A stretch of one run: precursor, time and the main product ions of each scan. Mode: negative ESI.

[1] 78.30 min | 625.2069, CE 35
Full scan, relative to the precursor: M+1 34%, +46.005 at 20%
MAJOR (>10%):
487.262 313.160 505.086
MINOR (<10%):
433.266 461.197

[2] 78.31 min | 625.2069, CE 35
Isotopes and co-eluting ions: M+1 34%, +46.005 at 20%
MAJOR (>10%):
487.286 313.165 488.272 505.084
MINOR (<10%):
433.279 314.254 506.085 461.209

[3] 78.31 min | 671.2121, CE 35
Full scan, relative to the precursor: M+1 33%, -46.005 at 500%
MAJOR (>10%):
625.210 653.503 652.776 624.113 641.520 629.595 553.477 475.550 355.410 214.863
MINOR (<10%):
575.321 481.702 483.321 565.345 498.495 535.757 326.918 506.978

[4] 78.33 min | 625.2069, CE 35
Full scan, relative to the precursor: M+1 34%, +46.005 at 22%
MAJOR (>10%):
487.242 313.241 505.087
MINOR (<10%):
433.234 461.151

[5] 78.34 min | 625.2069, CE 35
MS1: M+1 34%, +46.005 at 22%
MAJOR (>10%):
487.255 313.155 505.030 488.361 433.211
MINOR (<10%):
314.246 506.132 461.122 434.330

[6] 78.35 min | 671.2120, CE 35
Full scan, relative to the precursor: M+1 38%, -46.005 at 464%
MAJOR (>10%):
625.339 624.735 491.361 329.334 654.280 653.061 575.460 311.356 627.936 314.393 292.936 550.390 530.122
MINOR (<10%):
249.113 626.222 500.486 389.122 398.107

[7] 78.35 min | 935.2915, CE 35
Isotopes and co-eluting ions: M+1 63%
MAJOR (>10%):
771.271 815.325 787.399 579.287 623.254 743.339 459.228 677.236 651.301 607.257 797.388
MINOR (<10%):
415.256 814.683 487.210

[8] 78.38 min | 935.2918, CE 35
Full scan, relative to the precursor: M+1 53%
MAJOR (>10%):
771.286 815.181 787.311 579.363 623.337 743.284 459.130 651.156 677.346 607.199
MINOR (<10%):
797.296 415.362 487.093 503.338

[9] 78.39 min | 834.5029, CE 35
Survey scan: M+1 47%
MAJOR (>10%):
774.695 687.663 553.125 734.395 790.233 801.456 317.184 729.099 680.146 477.237 816.761 667.461 564.889 642.083 757.142 625.601 682.681 576.568

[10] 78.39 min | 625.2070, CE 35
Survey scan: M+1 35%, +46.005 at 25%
MAJOR (>10%):
487.227 313.139 488.256 505.025 433.226 314.247 506.131
MINOR (<10%):
461.182 434.335 462.278 341.096

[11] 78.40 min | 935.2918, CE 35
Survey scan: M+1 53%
MAJOR (>10%):
771.273 815.223 772.311 816.298 787.321 788.347 623.246 579.268 624.254 580.388 743.278 459.138 744.301 651.085 607.355
MINOR (<10%):
797.357 652.203 677.305

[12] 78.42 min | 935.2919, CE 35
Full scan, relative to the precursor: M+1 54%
MAJOR (>10%):
771.249 815.257 787.351 579.265 623.360 459.089 743.380 651.145 607.225
MINOR (<10%):
677.318 797.235 415.284 487.124

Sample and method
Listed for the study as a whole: Petroselinum crispum, blank sample
Acquired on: LTQ-FT (Thermo Fisher Scientific)
This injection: tissue: root; organism: Petroselinum crispum; cultivar: Paramount; treatment: cultivation shelf grown
Data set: LC-MS analysis of parsley
